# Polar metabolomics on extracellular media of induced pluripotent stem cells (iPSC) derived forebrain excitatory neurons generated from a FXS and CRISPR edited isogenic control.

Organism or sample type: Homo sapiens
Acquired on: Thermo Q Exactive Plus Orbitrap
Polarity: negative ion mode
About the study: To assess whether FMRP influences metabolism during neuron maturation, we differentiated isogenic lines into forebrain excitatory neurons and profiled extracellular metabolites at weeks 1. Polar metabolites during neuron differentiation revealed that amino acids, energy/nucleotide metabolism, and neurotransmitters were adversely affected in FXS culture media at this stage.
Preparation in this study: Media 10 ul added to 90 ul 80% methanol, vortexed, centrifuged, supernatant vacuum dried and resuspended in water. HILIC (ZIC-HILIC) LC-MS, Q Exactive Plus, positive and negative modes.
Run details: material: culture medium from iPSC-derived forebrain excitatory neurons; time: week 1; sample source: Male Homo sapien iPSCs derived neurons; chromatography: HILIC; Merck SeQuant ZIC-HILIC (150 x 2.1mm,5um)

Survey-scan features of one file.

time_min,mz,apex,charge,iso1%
6.36,282.111,5.7e4,-,-
6.36,253.121,5.0e4,-,-
6.36,168.041,4.9e4,-,-
6.36,254.105,4.8e4,-,-
6.36,232.925,4.4e4,-,-
6.36,149.071,3.6e4,-,-
6.36,71.012,3.6e4,-,-
6.38,74.992,6.5e4,-,-
6.38,123.066,4.7e4,-,-
6.38,186.041,4.5e4,-,-
6.38,180.957,4.2e4,-,-
6.38,136.039,3.9e4,-,-
6.38,240.143,3.0e4,-,-
6.41,243.062,7.2e4,-,-
6.41,206.046,6.8e4,-,-
6.41,130.091,6.6e4,-,-
6.41,115.003,5.3e4,-,-
6.41,168.049,5.1e4,-,-
6.41,195.067,4.9e4,-,-
6.41,312.012,4.5e4,-,-
6.41,72.008,4.2e4,-,-
6.41,365.038,3.4e4,-,-
6.41,228.052,3.3e4,-,-
6.43,162.959,1.4e5,-,-
6.43,281.108,6.1e4,-,-
6.43,156.942,5.3e4,-,-
6.43,171.040,4.6e4,-,-
6.43,269.148,3.2e4,-,-
6.45,100.984,7.3e4,-,-
6.45,135.049,3.2e4,-,-
6.48,173.957,6.2e4,-,-
6.48,150.041,5.0e4,-,-
6.48,84.019,5.0e4,-,-
6.48,129.018,4.4e4,-,-
6.48,127.075,4.1e4,-,-
6.48,163.039,3.8e4,-,-
6.48,290.037,3.3e4,-,-
6.50,151.025,1.9e5,-,-
6.50,130.081,7.2e4,-,-
6.50,103.998,6.4e4,-,-
6.50,185.154,4.7e4,-,-
6.50,184.097,4.0e4,-,-
6.51,255.133,2.3e5,1,15
6.53,217.072,1.5e5,-,-
6.53,156.063,8.3e4,-,-
6.53,135.044,6.4e4,-,-
6.53,157.086,5.1e4,-,-
6.53,327.160,3.8e4,-,-
6.53,230.032,3.1e4,-,-
6.53,262.029,5.5e4,-,-
6.55,147.030,1.4e5,-,-
6.55,158.035,1.3e5,-,-
6.55,116.082,1.3e5,-,-
6.55,117.020,1.3e5,-,-
6.55,177.041,9.7e4,-,-
6.55,218.068,8.0e4,-,-
6.55,227.105,7.8e4,-,-
6.55,122.024,6.1e4,-,-
6.55,201.049,6.0e4,-,-
6.55,174.030,5.6e4,-,-
6.55,208.934,5.6e4,-,-
6.55,96.968,5.5e4,-,-
6.55,174.041,5.4e4,-,-
6.55,229.072,5.1e4,-,-
6.55,242.068,5.0e4,-,-
6.55,186.067,4.7e4,-,-
6.55,195.067,4.7e4,-,-
6.55,271.095,4.6e4,-,-
6.55,285.111,4.5e4,-,-
6.55,160.087,3.9e4,-,-
6.55,199.081,3.8e4,-,-
6.55,257.079,3.7e4,-,-
6.55,188.046,3.6e4,-,-
6.55,265.121,3.5e4,-,-
6.55,221.067,3.3e4,-,-
6.55,266.080,3.1e4,-,-
6.55,468.129,3.4e4,-,-
6.57,235.121,2.1e5,-,-
6.57,203.093,1.4e5,-,-
6.57,92.974,1.1e5,-,-
6.57,187.097,8.1e4,-,-
6.57,180.077,7.0e4,-,-
6.57,84.027,5.6e4,-,-
6.57,240.871,5.6e4,-,-
6.57,258.100,5.4e4,-,-
6.57,231.088,4.8e4,-,-
6.57,137.071,4.7e4,-,-
6.57,126.030,4.6e4,-,-
6.57,72.008,4.3e4,-,-
6.57,253.145,4.0e4,-,-
6.57,123.066,4.0e4,-,-
6.57,127.014,3.7e4,-,-
6.57,149.071,3.7e4,-,-
6.57,139.061,3.1e4,-,-
6.60,116.077,1.2e5,-,-
6.60,339.200,7.8e4,-,-
6.60,174.061,6.9e4,-,-
6.60,166.017,4.8e4,-,-
6.60,133.991,4.2e4,-,-
6.60,260.129,3.8e4,-,-
6.60,403.102,3.8e4,-,-
6.62,117.068,3.1e5,-,-
6.62,121.087,2.2e5,-,-
6.62,325.185,1.1e5,-,-
6.62,276.109,9.2e4,-,-
6.62,289.071,8.1e4,-,-
6.62,265.148,7.1e4,1,7
6.62,123.901,5.1e4,-,-
6.62,94.971,4.5e4,-,-
6.62,297.153,4.5e4,-,-
6.62,238.870,4.3e4,-,-
6.62,291.066,4.3e4,-,-
6.62,106.048,3.5e4,-,-
6.62,300.008,3.4e4,-,-
6.64,115.029,8.4e4,-,-
6.64,181.051,6.5e4,-,-
6.64,346.058,5.3e4,-,-
6.64,214.109,5.3e4,-,-
6.64,345.060,4.8e4,-,-
6.64,237.871,4.3e4,-,-
6.64,234.099,4.3e4,-,-
6.64,265.085,3.7e4,-,-
6.64,153.066,3.7e4,-,-
6.64,272.116,3.3e4,-,-
6.64,127.075,3.1e4,-,-
6.67,117.020,2.0e5,-,-
6.67,76.003,1.6e5,-,-
6.67,220.083,1.4e5,-,-
6.67,191.057,1.4e5,-,-
6.67,96.008,1.4e5,-,-
6.67,94.029,1.3e5,-,-
6.67,193.072,1.2e5,-,-
6.67,197.083,1.0e5,-,-
6.67,140.045,9.3e4,-,-
6.67,118.003,8.4e4,-,-
6.67,115.014,8.3e4,-,-
6.67,246.990,8.1e4,-,-
6.67,187.073,8.0e4,-,-
6.67,156.066,7.7e4,-,-
6.67,149.035,7.4e4,-,-
6.67,207.088,6.9e4,-,-
6.67,115.050,6.7e4,-,-
6.67,212.057,6.5e4,-,-
6.67,153.030,6.4e4,-,-
6.67,215.056,6.3e4,-,-
6.67,132.867,6.1e4,-,-
6.67,189.041,6.0e4,-,-
6.67,234.036,6.0e4,-,-
6.67,155.045,5.4e4,-,-
6.67,165.041,5.2e4,-,-
6.67,143.070,5.0e4,-,-
6.67,187.081,4.9e4,-,-
6.67,234.872,4.6e4,-,-
6.67,236.094,4.5e4,-,-
6.67,239.069,4.5e4,-,-
6.67,245.079,4.3e4,-,-
6.67,273.111,4.2e4,-,-
6.67,152.082,4.0e4,-,-
6.67,270.111,3.9e4,-,-
6.67,241.121,3.9e4,-,-
6.67,238.085,3.8e4,-,-
6.67,184.097,3.7e4,-,-
6.67,224.057,3.4e4,-,-
6.69,194.043,2.4e5,-,-
6.69,116.110,2.0e5,-,-
6.69,170.118,7.6e4,-,-
6.69,117.077,7.3e4,-,-
6.69,192.066,7.0e4,-,-
6.69,253.117,6.7e4,-,-
6.69,245.992,6.1e4,-,-
6.69,297.244,3.1e4,-,-
6.72,116.083,1.4e5,-,-
6.72,328.102,8.2e4,-,-
6.74,116.033,9.0e4,-,-
6.74,260.013,6.8e4,-,-
6.74,129.074,5.4e4,-,-
6.74,273.076,3.4e4,-,-
6.74,342.110,3.2e4,-,-
6.76,154.946,1.9e5,-,-
6.76,79.956,8.0e4,-,-
6.76,72.008,4.5e4,-,-
6.76,116.034,4.4e4,-,-
6.76,123.901,4.3e4,-,-
6.76,135.049,4.3e4,-,-
6.76,126.030,4.0e4,-,-
6.76,325.144,3.3e4,-,-
6.76,288.021,3.1e4,-,-
6.77,251.101,1.0e5,-,-
6.79,142.086,1.3e5,-,-
6.79,165.018,7.9e4,-,-
6.79,170.046,7.4e4,-,-
6.79,120.995,7.0e4,-,-
6.79,188.023,7.0e4,-,-
6.79,362.086,6.6e4,-,-
6.79,122.024,6.0e4,-,-
6.79,119.035,5.5e4,-,-
6.79,126.019,5.1e4,-,-
6.79,243.087,4.5e4,-,-
6.79,325.070,3.9e4,-,-
6.79,309.092,3.2e4,-,-
